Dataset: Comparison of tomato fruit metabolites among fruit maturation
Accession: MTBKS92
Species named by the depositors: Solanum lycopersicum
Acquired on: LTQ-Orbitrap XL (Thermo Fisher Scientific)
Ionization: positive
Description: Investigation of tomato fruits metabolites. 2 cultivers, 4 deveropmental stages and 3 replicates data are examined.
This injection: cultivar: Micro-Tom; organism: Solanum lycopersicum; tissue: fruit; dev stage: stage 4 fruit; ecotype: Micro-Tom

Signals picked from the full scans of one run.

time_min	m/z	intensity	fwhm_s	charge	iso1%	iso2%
0.94	487.166	6.7e4	10	-	-	-
0.94	335.074	6.7e4	14	-	-	-
0.94	296.098	6.3e4	11	-	-	-
0.94	355.087	5.3e4	12	-	-	-
0.94	385.061	5.3e4	10	-	-	-
0.94	638.214	4.6e4	9	-	-	-
0.94	147.073	4.2e4	9	-	-	-
0.96	133.061	3.0e5	13	-	-	-
0.96	326.072	2.4e5	6	-	-	-
0.96	261.037	2.3e5	15	-	-	-
0.96	106.050	1.9e5	9	-	-	-
0.96	229.155	1.4e5	8	-	-	-
0.96	197.081	8.9e4	12	-	-	-
0.96	683.143	8.0e4	13	-	-	-
0.96	765.135	7.9e4	8	-	-	-
0.96	525.122	7.4e4	8	-	-	-
0.96	407.043	6.7e4	9	-	-	-
0.96	735.160	6.2e4	6	-	-	-
0.96	349.089	5.2e4	8	-	-	-
0.96	130.048	4.9e4	11	-	-	-
0.96	199.101	4.7e4	23	-	-	-
0.96	535.151	4.6e4	8	-	-	-
0.98	381.071	2.0e5	8	-	-	-
0.98	599.058	1.9e5	14	-	-	-
0.98	327.338	1.0e5	13	-	-	-
0.98	783.217	1.0e5	15	-	-	-
0.98	383.088	8.8e4	7	-	-	-
0.98	524.197	6.6e4	9	-	-	-
0.98	669.154	5.7e4	12	-	-	-
0.98	577.821	5.2e4	11	-	-	-
0.98	577.866	4.7e4	10	-	-	-
0.98	456.953	4.5e4	14	-	-	-
1.00	611.062	2.9e5	8	-	-	-
1.00	728.143	2.4e5	12	-	-	-
1.00	268.946	1.9e5	9	-	-	-
1.00	460.973	1.9e5	12	-	-	-
1.00	304.150	1.2e5	16	-	-	-
1.00	655.097	1.1e5	11	-	-	-
1.00	953.179	1.0e5	9	-	-	-
1.00	381.094	8.9e4	7	-	-	-
1.00	214.071	6.7e4	7	-	-	-
1.00	803.090	6.0e4	8	-	-	-
1.00	787.103	5.1e4	8	-	-	-
1.00	122.537	4.8e4	9	-	-	-
1.00	577.811	4.8e4	12	-	-	-
1.00	106.069	4.6e4	14	-	-	-
1.00	443.095	4.4e4	9	-	-	-
1.00	429.240	4.0e4	13	-	-	-
1.00	577.847	4.0e4	20	-	-	-
1.02	899.236	2.6e5	9	1	35	-
1.02	332.074	2.3e5	8	-	-	-
1.02	294.118	1.6e5	12	-	-	-
1.02	546.135	1.4e5	8	2	48	-
1.02	749.147	1.3e5	12	1	37	-
1.02	575.130	1.1e5	17	-	-	-
1.02	441.100	1.1e5	14	-	-	-
1.02	578.053	1.1e5	16	-	-	-
1.02	685.240	1.1e5	9	-	-	-
1.02	621.180	1.0e5	10	2	48	-
1.02	397.064	7.8e4	12	-	-	-
1.02	192.055	7.4e4	7	-	-	-
1.02	327.117	6.5e4	15	-	-	-
1.02	375.077	5.6e4	11	-	-	-
1.02	577.895	4.9e4	8	-	-	-
1.02	232.081	4.7e4	6	-	-	-
1.02	253.071	4.6e4	13	-	-	-
1.02	505.007	4.3e4	16	-	-	-
1.02	805.187	4.2e4	5	-	-	-
1.02	569.083	4.0e4	11	-	-	-
1.02	198.093	3.9e4	11	-	-	-
1.04	702.266	2.3e5	13	1	25	-
1.04	931.186	1.0e5	11	1	41	-
1.04	198.850	1.0e5	17	-	-	-
1.04	276.108	1.0e5	14	-	-	-
1.04	505.176	9.6e4	13	-	-	-
1.04	523.187	8.3e4	14	-	-	-
1.04	479.079	7.8e4	12	-	-	-
1.04	458.110	7.1e4	10	-	-	-
1.04	409.028	6.7e4	16	-	-	-
1.04	231.005	6.4e4	5	-	-	-
1.04	450.122	6.1e4	8	-	-	-
1.04	600.060	5.0e4	9	-	-	-
1.04	465.109	4.8e4	7	-	-	-
1.06	307.102	1.6e5	19	-	-	-
1.06	259.081	1.5e5	16	-	-	-
1.06	894.294	6.8e4	13	-	-	-
1.06	554.124	5.6e4	7	-	-	-
1.06	577.694	3.9e4	7	-	-	-
1.08	522.203	2.0e5	17	1	21	-
1.08	230.997	1.9e5	14	-	-	-
1.10	214.011	1.1e5	8	-	-	-
1.10	408.031	3.8e4	24	-	-	-
1.12	474.218	1.9e5	9	-	-	-
1.12	383.066	1.4e5	12	2	31	-
1.12	330.139	1.3e5	16	-	-	-
1.12	552.177	1.2e5	16	-	-	-
1.12	589.086	9.9e4	17	-	-	-
1.12	206.026	4.9e4	17	-	-	-
1.12	493.044	4.5e4	13	-	-	-
1.12	360.160	4.1e4	9	-	-	-
